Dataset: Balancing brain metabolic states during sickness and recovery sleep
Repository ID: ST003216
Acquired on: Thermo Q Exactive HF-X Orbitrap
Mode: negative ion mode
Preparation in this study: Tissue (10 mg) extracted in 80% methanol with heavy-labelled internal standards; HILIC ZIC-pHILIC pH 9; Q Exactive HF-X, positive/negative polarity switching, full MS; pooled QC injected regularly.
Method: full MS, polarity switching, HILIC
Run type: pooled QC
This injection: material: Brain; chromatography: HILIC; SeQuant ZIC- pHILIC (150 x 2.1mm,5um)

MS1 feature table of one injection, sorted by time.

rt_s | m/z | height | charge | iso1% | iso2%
1546 | 99.0200 | 8.7e5 | - | - | -
1546 | 161.0832 | 8.0e5 | - | - | -
1546 | 112.0152 | 7.8e5 | - | - | -
1546 | 198.0784 | 7.7e5 | - | - | -
1546 | 159.0310 | 7.6e5 | - | - | -
1546 | 151.0512 | 7.4e5 | - | - | -
1546 | 165.0781 | 7.4e5 | - | - | -
1546 | 201.0779 | 7.3e5 | - | - | -
1546 | 146.0469 | 7.1e5 | - | - | -
1546 | 135.0564 | 7.0e5 | - | - | -
1546 | 112.0408 | 6.8e5 | - | - | -
1546 | 82.0299 | 6.6e5 | - | - | -
1546 | 114.0196 | 6.5e5 | - | - | -
1546 | 162.0785 | 6.3e5 | - | - | -
1546 | 96.0091 | 6.2e5 | - | - | -
1546 | 164.0829 | 6.2e5 | - | - | -
1546 | 178.0730 | 5.8e5 | - | - | -
1546 | 110.0247 | 5.8e5 | - | - | -
1546 | 143.0356 | 5.0e5 | - | - | -
1546 | 185.0825 | 4.9e5 | - | - | -
1546 | 94.0298 | 4.8e5 | - | - | -
1546 | 119.0357 | 4.6e5 | - | - | -
1546 | 72.9931 | 4.5e5 | - | - | -
1546 | 155.0462 | 4.4e5 | - | - | -
1546 | 123.0676 | 4.3e5 | - | - | -
1546 | 199.0621 | 4.1e5 | - | - | -
1546 | 185.0464 | 3.2e5 | - | - | -
1546 | 116.0353 | 3.0e5 | - | - | -
1546 | 215.0683 | 3.0e5 | - | - | -
1546 | 127.0149 | 3.0e5 | - | - | -
1548 | 157.1233 | 4.2e6 | - | - | -
1548 | 121.0294 | 4.1e6 | - | - | -
1549 | 143.1076 | 3.3e6 | - | - | -
1550 | 85.0295 | 8.1e5 | - | - | -
1550 | 123.0216 | 4.2e5 | - | - | -
1551 | 115.0764 | 4.5e6 | - | - | -
1554 | 166.9936 | 1.2e6 | - | - | -
1555 | 84.0090 | 9.0e5 | - | - | -
